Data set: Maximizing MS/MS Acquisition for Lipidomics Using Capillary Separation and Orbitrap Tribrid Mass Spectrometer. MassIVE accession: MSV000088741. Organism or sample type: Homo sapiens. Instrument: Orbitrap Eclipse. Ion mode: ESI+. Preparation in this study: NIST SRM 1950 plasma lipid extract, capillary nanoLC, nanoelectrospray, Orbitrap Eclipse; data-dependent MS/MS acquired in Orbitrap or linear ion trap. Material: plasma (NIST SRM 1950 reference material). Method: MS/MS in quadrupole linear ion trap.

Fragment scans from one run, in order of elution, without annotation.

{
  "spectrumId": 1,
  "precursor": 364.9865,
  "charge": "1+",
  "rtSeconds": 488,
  "msms": [[80.9140,56],[82.9121,20],[90.9641,42],[160.9780,24],[171.0030,21],[188.9780,69],[190.9880,48],[208.8970,19],[244.9910,60],[247.0390,22],[248.9901,100],[296.9420,30],[304.8820,42],[306.8260,54]]
}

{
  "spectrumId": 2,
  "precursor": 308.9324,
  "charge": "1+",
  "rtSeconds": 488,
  "msms": [[58.9540,72],[64.8970,13],[80.8800,41],[90.9391,52],[105.0031,100],[123.0250,21],[134.9050,70],[172.9580,39],[190.9850,38],[230.9810,12],[240.9960,37],[249.0190,36],[250.9220,23],[290.9961,16]]
}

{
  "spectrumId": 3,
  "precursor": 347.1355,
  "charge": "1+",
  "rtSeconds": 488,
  "msms": [[82.9790,30],[91.0070,46],[100.1050,15],[102.0280,59],[103.1080,25],[123.1250,21],[142.9760,23],[210.9380,15],[220.9131,17],[224.0870,100],[230.9500,22],[246.0200,26],[247.0970,38],[288.9910,31]]
}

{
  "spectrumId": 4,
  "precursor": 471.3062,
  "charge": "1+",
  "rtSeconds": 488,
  "msms": [[80.9631,12],[102.1120,53],[103.0981,17],[123.1140,49],[124.1560,10],[132.9940,13],[176.0390,21],[184.1470,15],[210.1640,14],[216.0591,100],[258.1530,99],[331.1230,11],[372.0930,19],[390.2280,12]]
}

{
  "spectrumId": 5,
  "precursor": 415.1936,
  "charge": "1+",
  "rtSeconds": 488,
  "msms": [[73.0511,15],[80.9480,32],[90.9981,45],[119.1240,100],[142.9471,73],[158.8870,15],[211.0950,13],[218.8911,11],[220.9001,37],[278.8070,13],[288.7130,12],[289.1420,19],[344.9500,35],[356.9050,11]]
}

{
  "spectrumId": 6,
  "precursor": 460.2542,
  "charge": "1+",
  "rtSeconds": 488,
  "msms": [[81.0600,4],[102.0571,17],[123.1470,35],[159.0130,15],[166.9740,4],[176.0741,6],[206.1110,5],[216.1620,100],[225.0690,5],[226.0380,5],[246.1100,77],[300.0620,6],[320.0750,10],[360.1731,38]]
}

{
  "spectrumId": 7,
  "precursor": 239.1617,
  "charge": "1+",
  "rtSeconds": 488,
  "msms": [[44.9061,33],[56.9621,17],[64.9140,11],[73.0440,30],[80.9461,14],[89.0310,31],[90.9410,60],[95.0451,15],[104.9990,20],[123.0441,21],[133.0961,15],[148.9130,10],[163.0041,12],[221.1190,100]]
}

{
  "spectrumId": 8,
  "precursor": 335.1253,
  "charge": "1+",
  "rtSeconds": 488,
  "msms": [[80.9400,38],[82.9891,18],[85.0350,21],[97.0780,20],[98.9660,25],[122.1610,39],[123.1540,41],[135.0211,16],[149.9900,30],[161.9811,32],[182.1181,20],[200.0450,50],[209.9631,100],[267.9501,21]]
}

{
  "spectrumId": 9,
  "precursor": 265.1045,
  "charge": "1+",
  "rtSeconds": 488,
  "msms": [[80.8690,100],[82.9190,9],[99.0600,19],[102.0281,16],[128.9810,9],[135.0130,10],[145.0240,23],[158.9720,16],[162.8560,7],[202.0600,9],[205.0231,9],[221.9440,10],[223.1051,14],[247.0530,10]]
}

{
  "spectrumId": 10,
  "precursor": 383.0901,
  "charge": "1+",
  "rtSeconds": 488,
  "msms": [[80.9510,20],[82.8850,10],[135.0420,17],[189.0090,8],[203.0791,100],[216.0130,7],[242.0400,20],[244.9720,5],[246.8850,10],[256.9101,5],[267.1390,6],[315.0920,12],[324.8500,9],[342.8651,10]]
}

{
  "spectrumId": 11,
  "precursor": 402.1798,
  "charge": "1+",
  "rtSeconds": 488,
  "msms": [[80.9481,52],[91.0501,31],[99.0181,58],[123.1010,38],[149.0000,38],[166.9960,26],[221.0840,49],[222.0800,50],[225.0000,83],[226.0661,100],[238.9931,45],[240.0710,66],[296.0800,89],[300.1281,33]]
}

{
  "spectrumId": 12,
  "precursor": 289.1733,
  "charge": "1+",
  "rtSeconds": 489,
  "msms": [[81.0531,61],[84.1130,18],[90.9650,23],[123.1160,51],[143.0750,25],[145.0520,25],[148.0370,32],[149.0161,25],[162.0470,13],[164.0510,18],[165.9780,23],[166.9860,23],[168.0410,100],[202.0880,98]]
}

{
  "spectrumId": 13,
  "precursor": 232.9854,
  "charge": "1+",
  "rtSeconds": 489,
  "msms": [[56.9920,32],[62.9430,23],[82.9680,32],[96.8990,100],[105.0061,58],[133.1051,26],[152.9810,33],[159.0680,25],[160.9990,18],[173.1261,17],[175.0510,38],[176.9160,27],[205.0270,23],[214.9600,34]]
}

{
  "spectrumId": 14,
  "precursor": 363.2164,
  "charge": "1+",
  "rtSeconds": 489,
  "msms": [[80.9850,6],[90.9721,100],[102.0691,4],[123.1490,4],[134.9840,4],[149.0080,17],[158.9261,71],[226.9910,11],[251.1590,3],[267.1720,3],[269.0680,5],[304.9120,6],[309.1570,3],[327.1291,4]]
}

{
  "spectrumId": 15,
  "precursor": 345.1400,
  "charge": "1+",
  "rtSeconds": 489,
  "msms": [[62.0470,8],[81.0210,12],[84.1080,6],[101.0950,4],[128.1150,7],[145.0831,15],[184.1021,7],[188.1390,4],[189.0890,10],[202.1611,4],[205.9940,24],[210.0871,13],[222.1261,4],[246.1051,100]]
}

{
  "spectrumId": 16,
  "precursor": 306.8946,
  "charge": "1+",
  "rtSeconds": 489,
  "msms": [[80.9641,45],[82.9331,17],[90.9871,94],[121.0360,36],[134.9831,12],[169.0120,19],[170.9670,72],[188.9200,13],[191.0800,60],[212.9400,26],[229.0650,12],[239.1110,12],[249.0310,100],[289.0280,16]]
}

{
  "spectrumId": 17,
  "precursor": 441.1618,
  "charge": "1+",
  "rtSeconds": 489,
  "msms": [[80.9571,72],[99.0130,100],[102.0460,58],[123.1541,22],[135.0380,29],[140.1290,33],[158.8860,19],[184.1790,36],[304.9901,39],[315.1570,24],[344.9140,31],[352.0640,31],[372.8830,31],[383.1910,19]]
}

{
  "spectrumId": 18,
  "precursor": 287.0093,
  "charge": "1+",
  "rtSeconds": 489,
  "msms": [[68.9690,9],[80.9260,26],[82.9871,100],[90.9980,38],[99.0161,13],[111.0760,10],[150.9620,9],[158.9220,7],[160.9870,16],[166.9410,19],[189.0300,24],[208.9510,12],[219.0920,14],[268.9930,11]]
}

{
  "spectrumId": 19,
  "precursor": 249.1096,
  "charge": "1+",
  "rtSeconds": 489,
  "msms": [[56.9790,28],[57.9241,62],[80.9941,70],[84.0301,62],[99.0150,72],[101.0860,34],[115.0640,30],[123.1630,65],[134.1550,21],[145.0791,91],[159.0420,50],[190.0260,20],[202.1091,100],[216.1411,26]]
}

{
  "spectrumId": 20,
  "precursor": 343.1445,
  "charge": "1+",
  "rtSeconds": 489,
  "msms": [[80.9500,100],[90.9410,43],[102.1040,14],[104.9730,8],[123.1131,32],[143.0740,26],[145.0020,13],[158.9680,13],[163.0050,10],[202.1360,30],[216.0960,11],[217.0750,14],[220.0010,7],[257.0800,9]]
}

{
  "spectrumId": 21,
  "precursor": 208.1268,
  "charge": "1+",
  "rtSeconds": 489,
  "msms": [[59.0050,4],[66.9680,35],[69.9760,3],[146.1560,8],[148.0521,100],[165.0300,6],[166.0300,64],[167.0500,8]]
}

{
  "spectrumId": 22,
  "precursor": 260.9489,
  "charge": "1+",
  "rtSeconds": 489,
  "msms": [[56.8910,4],[80.9020,100],[82.8860,14],[120.0400,3],[133.0441,4],[135.0110,77],[144.9181,7],[158.8380,4],[159.9950,4],[177.0750,5],[200.9500,4],[203.0760,14],[216.9660,3],[243.1050,7]]
}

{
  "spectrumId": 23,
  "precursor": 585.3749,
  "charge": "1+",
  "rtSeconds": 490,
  "msms": [[80.9280,11],[84.1110,12],[123.1261,46],[184.1810,69],[202.0661,66],[216.1951,100],[284.1800,98],[302.1481,20],[328.1280,10],[371.3130,77],[385.2320,62],[402.2150,12],[467.3170,33],[485.1890,24]]
}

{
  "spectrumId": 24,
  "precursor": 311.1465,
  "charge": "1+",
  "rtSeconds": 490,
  "msms": [[64.9250,9],[73.0500,9],[81.0250,9],[91.0561,28],[123.0270,9],[135.0060,26],[174.9520,21],[221.0570,69],[224.9971,40],[227.0300,7],[230.9160,17],[239.0320,100],[242.8141,17],[253.0140,11]]
}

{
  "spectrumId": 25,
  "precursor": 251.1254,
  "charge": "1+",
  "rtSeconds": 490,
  "msms": [[56.9051,11],[58.9530,100],[80.9750,12],[95.0700,12],[98.8970,22],[105.0400,9],[120.0400,10],[135.0740,37],[148.9420,21],[163.0050,7],[191.1120,21],[193.1510,8],[223.0060,8],[233.0511,17]]
}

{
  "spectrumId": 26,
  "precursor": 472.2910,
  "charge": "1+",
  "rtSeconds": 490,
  "msms": [[80.9550,11],[123.1391,48],[132.9700,10],[158.9780,11],[175.9700,14],[200.0500,8],[202.0460,8],[209.9970,9],[216.0890,80],[258.1230,100],[331.0591,9],[372.1170,16],[390.2350,13],[425.3830,9]]
}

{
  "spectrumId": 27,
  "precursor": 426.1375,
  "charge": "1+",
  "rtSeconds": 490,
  "msms": [[80.9311,65],[90.9190,30],[100.9960,59],[123.1390,53],[164.1290,41],[184.0541,37],[202.0970,60],[221.8140,26],[228.9080,74],[270.9051,100],[285.2831,41],[290.1210,35],[349.1130,25],[385.2640,52]]
}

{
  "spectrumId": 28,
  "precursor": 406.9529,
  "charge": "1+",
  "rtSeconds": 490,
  "msms": [[80.9631,50],[82.9270,35],[90.9120,22],[102.0741,20],[105.0020,18],[134.9261,100],[144.9420,23],[203.0891,33],[220.8900,19],[271.0190,59],[288.8711,35],[290.8900,25],[292.9100,23],[349.1581,21]]
}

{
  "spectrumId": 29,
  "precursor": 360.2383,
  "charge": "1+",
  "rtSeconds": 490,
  "msms": [[80.8940,11],[84.0190,13],[99.0420,31],[100.0620,8],[102.0670,100],[115.0820,9],[123.1190,41],[142.0460,18],[159.0160,44],[163.0260,9],[176.0580,23],[216.0280,57],[259.9780,20],[260.2830,10]]
}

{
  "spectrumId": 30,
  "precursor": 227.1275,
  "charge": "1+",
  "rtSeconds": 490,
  "msms": [[54.9501,33],[73.0321,6],[84.9871,4],[91.0370,100]]
}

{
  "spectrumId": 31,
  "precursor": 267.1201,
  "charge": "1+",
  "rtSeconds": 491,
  "msms": [[82.8920,100],[88.9960,17],[90.9640,16],[109.0161,15],[123.0350,23],[133.0441,28],[140.8851,24],[148.9440,20],[188.9290,19],[199.0270,23],[208.9980,17],[222.9490,17],[225.1140,34],[249.1521,20]]
}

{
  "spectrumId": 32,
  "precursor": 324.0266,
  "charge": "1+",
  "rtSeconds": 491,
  "msms": [[80.9650,21],[84.0960,7],[102.0150,13],[119.9540,7],[123.1270,12],[142.9450,6],[145.0751,14],[149.9231,7],[164.1060,100],[182.9810,10],[202.1150,21],[213.8641,6],[255.9281,6],[266.0410,8]]
}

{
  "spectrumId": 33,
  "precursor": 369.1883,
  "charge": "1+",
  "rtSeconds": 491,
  "msms": [[73.0171,6],[91.0580,6],[96.9530,5],[104.9700,6],[148.9850,87],[167.0390,76],[224.9660,9],[230.9240,6],[232.9431,11],[281.1520,18],[299.0250,100],[301.1700,6],[327.0950,19],[369.1870,22]]
}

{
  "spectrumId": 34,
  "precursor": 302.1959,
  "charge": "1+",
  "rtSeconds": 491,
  "msms": [[80.9530,25],[90.9560,31],[98.9960,29],[102.0220,64],[103.1190,42],[123.1550,25],[124.1100,34],[135.0240,14],[167.0460,29],[203.0161,13],[234.8610,25],[242.9810,27],[244.9290,100],[285.0200,14]]
}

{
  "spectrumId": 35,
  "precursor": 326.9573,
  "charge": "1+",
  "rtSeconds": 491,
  "msms": [[64.9191,21],[80.9200,100],[82.9330,30],[98.9780,91],[123.1120,17],[142.9570,17],[153.0130,13],[189.0800,20],[191.0470,87],[208.8700,22],[230.8930,16],[233.0170,16],[250.9670,16],[268.9940,22]]
}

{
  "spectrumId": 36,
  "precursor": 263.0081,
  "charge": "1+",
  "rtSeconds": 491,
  "msms": [[64.9860,16],[80.9051,70],[82.9280,88],[109.1060,11],[135.0260,60],[144.9030,16],[147.0341,13],[162.9021,16],[164.0180,18],[164.9430,14],[202.9950,43],[204.9801,18],[221.0350,100],[245.1210,16]]
}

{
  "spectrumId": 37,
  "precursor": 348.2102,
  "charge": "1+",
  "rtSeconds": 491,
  "msms": [[81.0001,15],[83.0180,23],[105.0010,12],[144.9041,24],[146.9870,15],[184.1221,84],[185.1241,100],[213.0761,12],[229.0520,25],[231.1820,15],[232.9890,12],[270.9230,15],[288.9350,14],[290.9900,24]]
}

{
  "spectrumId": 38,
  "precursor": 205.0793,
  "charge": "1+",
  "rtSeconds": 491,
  "msms": [[57.0080,7],[80.9010,100],[88.9761,4],[90.9641,6],[123.0490,6],[133.1180,4],[147.0630,8],[149.0410,6],[151.0730,4],[160.9910,6],[163.0670,6],[164.0410,22],[165.0370,13],[166.0251,49]]
}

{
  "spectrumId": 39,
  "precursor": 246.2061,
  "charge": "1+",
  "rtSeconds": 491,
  "msms": [[61.9660,15],[69.0270,19],[72.9980,16],[84.0731,47],[85.0680,23],[99.0360,44],[101.0520,36],[102.0950,100],[115.0100,26],[144.9980,15],[145.9940,29],[163.9200,67],[189.0210,48],[204.0231,45]]
}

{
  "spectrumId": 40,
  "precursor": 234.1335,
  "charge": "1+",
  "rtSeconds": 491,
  "msms": [[54.9371,21],[56.9550,24],[80.9550,25],[83.0520,13],[84.0171,19],[102.0211,19],[111.0050,45],[136.9520,15],[154.9801,70],[173.0100,100],[176.0340,45],[199.1160,18],[216.1120,14],[217.1530,90]]
}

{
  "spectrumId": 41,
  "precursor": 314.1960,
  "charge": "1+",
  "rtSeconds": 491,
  "msms": [[54.9631,36],[81.0380,29],[85.0141,24],[86.0320,8],[91.0851,100],[92.1141,52],[99.0460,8],[100.0390,8],[123.1400,11],[148.9411,47],[149.9870,31],[216.0860,16],[225.1340,46],[225.9800,9]]
}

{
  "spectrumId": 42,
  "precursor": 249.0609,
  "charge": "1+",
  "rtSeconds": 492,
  "msms": [[56.8981,5],[58.9620,5],[64.9400,4],[80.9510,8],[107.1091,3],[118.0060,7],[119.0330,6],[132.9561,3],[147.0520,4],[161.0620,11],[191.1010,17],[193.0040,12],[220.9651,9],[249.0630,100]]
}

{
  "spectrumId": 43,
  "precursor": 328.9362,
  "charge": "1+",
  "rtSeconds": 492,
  "msms": [[81.0240,50],[82.9790,12],[99.0001,53],[123.0620,18],[134.9451,100],[142.9790,11],[144.9500,15],[162.8590,13],[202.1270,11],[203.1550,62],[220.9921,15],[242.9370,12],[255.1420,12],[270.8921,43]]
}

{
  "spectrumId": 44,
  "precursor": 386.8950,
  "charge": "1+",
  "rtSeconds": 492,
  "msms": [[80.9600,72],[82.9500,19],[135.0160,100],[149.0040,17],[220.9450,17],[227.0820,32],[230.9400,20],[250.9850,23],[268.9360,19],[271.0100,46],[282.9060,17],[300.9240,17],[328.7150,24],[329.1071,17]]
}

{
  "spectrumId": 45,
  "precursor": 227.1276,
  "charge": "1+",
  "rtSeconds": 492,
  "msms": [[54.9580,100],[56.9900,16],[72.9800,15],[83.1181,52],[84.9810,14],[86.9850,16],[88.0120,17],[90.9390,71],[91.9420,39],[95.0480,16],[98.9820,20],[110.1201,23],[145.0360,18],[200.0510,29]]
}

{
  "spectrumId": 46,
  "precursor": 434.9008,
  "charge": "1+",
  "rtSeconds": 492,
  "msms": [[80.9530,50],[99.0340,21],[102.1111,60],[104.9800,23],[123.1290,59],[135.0110,24],[184.1301,20],[202.0331,84],[230.9210,20],[234.1680,27],[240.9950,25],[284.2160,32],[284.7200,23],[334.6620,100]]
}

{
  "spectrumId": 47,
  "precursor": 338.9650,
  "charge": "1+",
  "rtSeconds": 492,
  "msms": [[80.9861,47],[82.9361,28],[90.9130,38],[105.0380,22],[135.0510,100],[144.8860,24],[158.8871,18],[172.9901,22],[203.0190,79],[220.9470,22],[222.9530,25],[242.8571,21],[270.8630,34],[280.9650,14]]
}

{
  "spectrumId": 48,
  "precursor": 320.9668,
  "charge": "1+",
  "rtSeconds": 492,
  "msms": [[80.9060,100],[82.9570,46],[99.0210,40],[135.0330,77],[140.9151,30],[143.0140,19],[144.9660,16],[184.9780,41],[202.1850,14],[203.0641,95],[253.0161,15],[262.7150,12],[280.8430,11],[303.0891,27]]
}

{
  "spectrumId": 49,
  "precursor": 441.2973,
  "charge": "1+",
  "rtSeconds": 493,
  "msms": [[80.9530,25],[99.1171,100],[102.0961,40],[123.1230,19],[134.9590,9],[140.0580,23],[184.1671,14],[202.0420,10],[309.1670,7],[315.0990,15],[334.7490,7],[352.2260,29],[373.0930,10],[383.1400,7]]
}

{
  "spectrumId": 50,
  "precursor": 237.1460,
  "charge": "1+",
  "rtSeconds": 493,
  "msms": [[58.9430,45],[80.9921,62],[83.0831,48],[90.9700,100],[95.0651,59],[121.0711,64],[159.0780,44],[163.0840,40],[173.0721,34],[178.9160,38],[191.0760,48],[209.1320,34],[219.0000,80],[220.0390,47]]
}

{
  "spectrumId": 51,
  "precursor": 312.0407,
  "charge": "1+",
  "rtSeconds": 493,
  "msms": [[73.0151,18],[80.9580,11],[91.0400,29],[123.1580,10],[176.0040,100],[217.9491,10],[220.9400,21],[221.2480,19],[222.1761,39],[225.0390,16],[225.9600,28],[239.1250,24],[240.0040,64],[264.1740,39]]
}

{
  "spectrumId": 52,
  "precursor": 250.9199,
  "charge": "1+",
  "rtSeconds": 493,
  "msms": [[56.9840,19],[58.9530,100],[80.9451,24],[95.0540,16],[99.0080,43],[123.0461,12],[134.9931,48],[144.9740,24],[149.0571,32],[153.0190,12],[159.0360,12],[190.9510,22],[192.9930,12],[233.0340,24]]
}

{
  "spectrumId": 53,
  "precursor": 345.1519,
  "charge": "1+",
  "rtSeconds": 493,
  "msms": [[80.9471,30],[82.9000,20],[90.9621,16],[123.1130,8],[140.8851,5],[188.9860,8],[203.0850,5],[204.0070,30],[219.0420,5],[222.1100,100],[271.0580,5],[276.9990,4],[286.9580,13],[345.1470,89]]
}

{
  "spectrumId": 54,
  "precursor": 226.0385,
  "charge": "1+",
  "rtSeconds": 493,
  "msms": [[54.9421,42],[56.9600,4],[62.8890,3],[68.9191,5],[79.0050,4],[81.0281,15],[95.0881,4],[105.0100,100],[117.0290,7],[147.0240,11],[164.9850,4],[197.0660,4],[207.0130,3],[208.9980,5]]
}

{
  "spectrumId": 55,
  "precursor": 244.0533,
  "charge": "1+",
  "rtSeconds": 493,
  "msms": [[54.9451,40],[56.9790,17],[68.9960,13],[84.9940,63],[87.0210,43],[102.1180,34],[103.0280,25],[104.1111,42],[108.0720,17],[144.0701,100],[159.9931,23],[164.0460,34],[175.9560,13],[226.1420,30]]
}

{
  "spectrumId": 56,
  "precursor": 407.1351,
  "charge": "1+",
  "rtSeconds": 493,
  "msms": [[80.8990,28],[82.9571,21],[90.9800,21],[104.9091,13],[134.9270,100],[142.9510,14],[144.9590,15],[203.0070,38],[220.8880,16],[271.0300,49],[288.8930,22],[338.8720,18],[347.0780,16],[349.0691,14]]
}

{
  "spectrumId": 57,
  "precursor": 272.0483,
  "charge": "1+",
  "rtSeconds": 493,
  "msms": [[56.9690,9],[57.9621,100],[81.0670,21],[84.0450,13],[105.0101,7],[115.0191,12],[123.1500,46],[134.9810,11],[136.0181,9],[140.1430,13],[164.0680,17],[202.1800,11],[213.9480,9],[254.1860,9]]
}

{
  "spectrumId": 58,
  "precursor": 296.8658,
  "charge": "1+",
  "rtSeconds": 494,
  "msms": [[64.8820,17],[72.9611,25],[79.0101,17],[80.9520,61],[82.9181,18],[91.0090,54],[133.0590,23],[160.9290,22],[170.9860,20],[225.0690,35],[226.0660,17],[226.9901,100],[229.0641,17],[283.0620,16]]
}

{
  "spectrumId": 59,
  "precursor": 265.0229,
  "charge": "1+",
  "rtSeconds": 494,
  "msms": [[80.9321,100],[82.9090,9],[90.9141,7],[98.9891,16],[102.1170,26],[123.1280,10],[128.9400,10],[134.9370,9],[144.9720,21],[159.0141,9],[162.9650,8],[205.1150,12],[223.0421,19],[247.0020,10]]
}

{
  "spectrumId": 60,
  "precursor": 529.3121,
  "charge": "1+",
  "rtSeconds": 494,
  "msms": [[80.9321,4],[102.0360,35],[123.0831,16],[184.1190,9],[222.8870,5],[270.7900,4],[385.2211,4],[389.0730,4],[413.2450,4],[429.1820,13],[461.7500,4],[469.4160,4],[511.5550,6],[529.3121,100]]
}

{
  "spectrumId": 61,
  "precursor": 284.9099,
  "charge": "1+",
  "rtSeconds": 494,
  "msms": [[80.9830,100],[82.9081,4],[84.1060,6],[90.9370,29],[98.9691,4],[123.0421,5],[143.0690,3],[148.9810,10],[158.9510,7],[202.1060,3],[217.0600,5],[224.9990,4],[227.0290,4],[269.0060,9]]
}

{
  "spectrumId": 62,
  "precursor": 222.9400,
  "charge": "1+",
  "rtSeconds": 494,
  "msms": [[73.0101,38],[74.0500,5],[74.9850,10],[92.0650,5],[93.0820,17],[95.0781,5],[96.9340,9],[100.0120,5],[105.0500,5],[149.0040,100],[162.9420,7],[177.0621,8],[205.1040,27],[208.9881,9]]
}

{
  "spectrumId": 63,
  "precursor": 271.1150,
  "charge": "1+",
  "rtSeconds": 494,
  "msms": [[80.9950,20],[82.9720,12],[90.9761,7],[105.0380,55],[117.0370,9],[123.0710,11],[135.0231,100],[144.9730,13],[202.0601,7],[203.1190,12],[213.0381,8],[220.9250,11],[229.0040,11],[242.9111,7]]
}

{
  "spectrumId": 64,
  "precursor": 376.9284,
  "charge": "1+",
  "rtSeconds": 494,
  "msms": [[80.9611,100],[82.9560,14],[91.0440,36],[104.9990,35],[134.9810,27],[158.8370,12],[172.9340,16],[191.0210,17],[203.0190,11],[240.9220,28],[249.0860,12],[258.8610,11],[298.9910,14],[308.9910,13]]
}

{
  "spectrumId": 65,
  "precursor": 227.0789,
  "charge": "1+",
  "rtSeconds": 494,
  "msms": [[54.9431,28],[72.9751,6],[83.1131,13],[84.9820,4],[90.9451,100]]
}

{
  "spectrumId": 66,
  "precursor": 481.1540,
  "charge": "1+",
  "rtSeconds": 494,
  "msms": [[80.9000,61],[82.9200,50],[91.0131,60],[142.8980,23],[158.9510,51],[164.9710,64],[208.8910,38],[216.9780,100],[218.9590,97],[226.8610,48],[249.0191,30],[286.9270,23],[344.8130,33],[364.9961,33]]
}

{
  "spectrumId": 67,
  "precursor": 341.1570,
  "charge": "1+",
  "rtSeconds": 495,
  "msms": [[54.9710,20],[72.9960,83],[80.8991,28],[82.9710,14],[91.0421,95],[99.0270,100],[144.9020,14],[146.8730,19],[204.9240,28],[209.0850,16],[222.8470,17],[272.9131,32],[282.9530,16],[324.9360,27]]
}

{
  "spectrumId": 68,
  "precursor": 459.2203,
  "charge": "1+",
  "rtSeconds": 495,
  "msms": [[72.9800,17],[91.0340,21],[123.0120,20],[149.0450,55],[166.9471,51],[216.2120,14],[221.0220,65],[225.0220,100],[227.0570,18],[239.0590,69],[255.0420,23],[281.0530,20],[295.0211,21],[299.0110,72]]
}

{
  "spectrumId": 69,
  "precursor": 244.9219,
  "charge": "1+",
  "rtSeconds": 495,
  "msms": [[64.9250,39],[80.8930,39],[82.9700,41],[84.0901,100],[99.0411,44],[102.0991,35],[126.0560,38],[144.9900,87],[162.9890,36],[184.9630,36],[201.9590,29],[203.9870,60],[221.9150,34],[227.0570,54]]
}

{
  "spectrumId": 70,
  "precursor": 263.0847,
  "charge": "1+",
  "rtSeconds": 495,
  "msms": [[80.9550,78],[82.9690,100],[91.0820,15],[95.0030,11],[105.0300,13],[134.9381,70],[144.9570,23],[146.9661,14],[162.9861,14],[163.9600,23],[165.0761,20],[202.9731,48],[220.9440,100],[244.9851,11]]
}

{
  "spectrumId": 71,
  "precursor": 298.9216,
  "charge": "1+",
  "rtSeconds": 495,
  "msms": [[64.9660,5],[80.9390,18],[82.9560,7],[90.9370,7],[105.0410,22],[116.9751,8],[135.0810,4],[162.8871,15],[163.8801,5],[165.0641,15],[222.9180,4],[230.9080,7],[240.9720,13],[281.0731,100]]
}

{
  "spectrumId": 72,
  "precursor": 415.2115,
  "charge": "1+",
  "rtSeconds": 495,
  "msms": [[73.0770,10],[80.8810,26],[90.9970,31],[119.0861,100],[123.0001,13],[142.8850,62],[209.0670,17],[218.7790,11],[220.9261,25],[288.9901,21],[344.7290,16],[345.0590,13],[346.9530,12],[356.9940,15]]
}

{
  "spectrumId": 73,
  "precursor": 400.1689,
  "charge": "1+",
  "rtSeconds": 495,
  "msms": [[80.9540,28],[88.0420,28],[102.0441,15],[123.0110,32],[161.9071,13],[164.1051,20],[212.9870,15],[221.1131,100],[225.8510,22],[258.9920,38],[269.1071,36],[276.8840,16],[341.8930,18],[352.1731,99]]
}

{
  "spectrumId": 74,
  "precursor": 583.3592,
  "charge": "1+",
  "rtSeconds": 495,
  "msms": [[80.9731,22],[102.0881,29],[123.0411,46],[168.1801,33],[202.0340,28],[215.9670,81],[298.2510,68],[334.7720,18],[335.1861,20],[369.3650,100],[382.6560,21],[432.7020,18],[476.2150,22],[483.2240,17]]
}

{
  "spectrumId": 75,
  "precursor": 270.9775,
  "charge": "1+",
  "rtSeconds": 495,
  "msms": [[80.9930,21],[82.8951,10],[90.9550,8],[102.0751,5],[105.0021,56],[116.9440,7],[123.0631,10],[134.9711,100],[141.9780,9],[144.9780,10],[171.1260,5],[203.0370,10],[220.9391,9],[242.9870,10]]
}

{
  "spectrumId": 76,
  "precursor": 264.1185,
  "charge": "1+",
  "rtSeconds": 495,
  "msms": [[58.0190,5],[80.9850,3],[102.1080,4],[123.0570,4],[144.0620,4],[202.0660,4],[204.0641,45],[206.0840,7],[220.1050,3],[222.0361,100],[246.0901,3],[247.0040,4]]
}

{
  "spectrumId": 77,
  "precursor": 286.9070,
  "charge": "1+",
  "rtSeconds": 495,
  "msms": [[80.9250,27],[82.9901,100],[90.9621,35],[99.1060,12],[111.0721,7],[159.0190,6],[160.9301,11],[167.0110,24],[170.9550,10],[188.9210,28],[208.9190,12],[218.8550,6],[219.1750,6],[269.0331,9]]
}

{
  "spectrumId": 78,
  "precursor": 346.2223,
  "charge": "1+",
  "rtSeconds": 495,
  "msms": [[81.0280,60],[90.9270,24],[102.0750,83],[103.1261,44],[123.1360,32],[124.1020,21],[142.9840,26],[206.0630,20],[224.1140,100],[246.1660,39],[247.0780,64],[279.0310,24],[287.0020,20],[289.1810,21]]
}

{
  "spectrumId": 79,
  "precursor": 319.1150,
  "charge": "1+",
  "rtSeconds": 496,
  "msms": [[80.9401,76],[82.9591,15],[91.0350,16],[98.9950,17],[120.9900,26],[134.9960,65],[138.8971,13],[142.8560,11],[144.9210,11],[191.0020,15],[203.0491,83],[225.1120,15],[261.0091,13],[319.1190,100]]
}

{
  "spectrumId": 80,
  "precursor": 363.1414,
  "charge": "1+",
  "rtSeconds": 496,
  "msms": [[56.9550,5],[80.9250,5],[90.9430,100],[121.1050,4],[123.1320,3],[148.9440,14],[158.9480,59],[227.0280,11],[244.8830,3],[246.9900,3],[302.9780,5],[304.9340,9],[345.0580,3]]
}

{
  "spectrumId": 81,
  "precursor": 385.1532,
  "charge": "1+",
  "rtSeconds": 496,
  "msms": [[80.9351,39],[123.0900,25],[135.0401,100],[143.1260,25],[148.9841,23],[191.0280,24],[221.0160,28],[225.0220,35],[227.0340,48],[241.0551,35],[255.1870,27],[270.9280,27],[300.9840,22],[328.9810,41]]
}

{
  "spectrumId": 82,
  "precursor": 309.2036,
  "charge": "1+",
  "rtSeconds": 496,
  "msms": [[56.9870,17],[58.9810,100],[80.9630,19],[90.9570,29],[99.0300,10],[104.9530,61],[123.0831,35],[135.0011,38],[172.9630,27],[191.0000,27],[202.0891,10],[240.9970,13],[248.9881,25],[250.9460,17]]
}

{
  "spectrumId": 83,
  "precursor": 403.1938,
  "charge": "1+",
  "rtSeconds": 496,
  "msms": [[80.9830,44],[90.9970,27],[99.0210,72],[123.1410,38],[148.9451,30],[197.0621,28],[221.0811,41],[222.0780,61],[225.0250,84],[225.9431,81],[239.0641,51],[240.0380,65],[296.1120,100],[300.1000,31]]
}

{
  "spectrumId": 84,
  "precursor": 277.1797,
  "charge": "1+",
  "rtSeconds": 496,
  "msms": [[57.9470,19],[80.9820,11],[123.1600,13],[142.0080,9],[150.0080,10],[159.9850,9],[161.9030,10],[171.1400,10],[202.0280,13],[204.0610,86],[206.1380,41],[210.0300,11],[219.9981,8],[222.0230,100]]
}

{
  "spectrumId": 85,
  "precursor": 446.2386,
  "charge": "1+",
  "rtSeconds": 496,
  "msms": [[72.9670,15],[80.9960,9],[91.0711,26],[99.0290,100],[102.0350,22],[123.1410,17],[149.0380,13],[167.0870,17],[202.0800,18],[204.1090,10],[246.2070,15],[342.0061,12],[358.9010,21],[359.9550,80]]
}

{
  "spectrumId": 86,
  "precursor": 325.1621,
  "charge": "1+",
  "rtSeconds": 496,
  "msms": [[80.8710,100],[82.9670,37],[90.9821,27],[134.9790,24],[189.0120,57],[193.1040,29],[199.0540,25],[204.8921,26],[206.9020,43],[256.9370,26],[265.0351,45],[266.8270,41],[267.1711,27],[307.0440,37]]
}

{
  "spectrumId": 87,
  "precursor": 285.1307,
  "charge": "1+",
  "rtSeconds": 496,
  "msms": [[80.9441,100],[84.0210,7],[88.1230,6],[90.9641,34],[99.0040,5],[123.0591,5],[142.0300,5],[143.0220,5],[144.0590,5],[148.9940,10],[158.9820,7],[217.0030,7],[243.0791,5],[268.9810,11]]
}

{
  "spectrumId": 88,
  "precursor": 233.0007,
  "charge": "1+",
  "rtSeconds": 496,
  "msms": [[56.9580,41],[58.9700,34],[83.0301,39],[96.8830,100],[104.9650,79],[121.0270,24],[133.0391,30],[145.0710,27],[152.9810,37],[158.9800,27],[173.0891,26],[177.0080,51],[205.1210,32],[215.0520,36]]
}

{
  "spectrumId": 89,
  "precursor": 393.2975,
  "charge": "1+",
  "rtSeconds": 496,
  "msms": [[80.9180,26],[101.0710,21],[123.0411,100],[124.0571,23],[143.1451,54],[200.0021,39],[202.0211,59],[209.0510,34],[216.0890,48],[234.0730,26],[237.2061,22],[249.9550,30],[252.9611,21],[265.0710,23]]
}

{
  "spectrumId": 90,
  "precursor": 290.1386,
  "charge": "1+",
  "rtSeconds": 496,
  "msms": [[80.9990,71],[91.0090,26],[102.0690,47],[123.0630,54],[143.1080,22],[144.9041,24],[148.0000,26],[149.0641,28],[164.0590,23],[167.0320,20],[168.1470,97],[202.1760,76],[271.9970,19],[290.1380,100]]
}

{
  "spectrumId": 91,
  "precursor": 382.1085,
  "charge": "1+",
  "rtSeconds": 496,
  "msms": [[80.9610,33],[82.9380,16],[90.9360,15],[119.9250,31],[123.0840,13],[164.0230,29],[176.0430,15],[184.1150,18],[193.8091,13],[202.1911,17],[240.9760,100],[245.9620,14],[324.1130,21],[363.9620,30]]
}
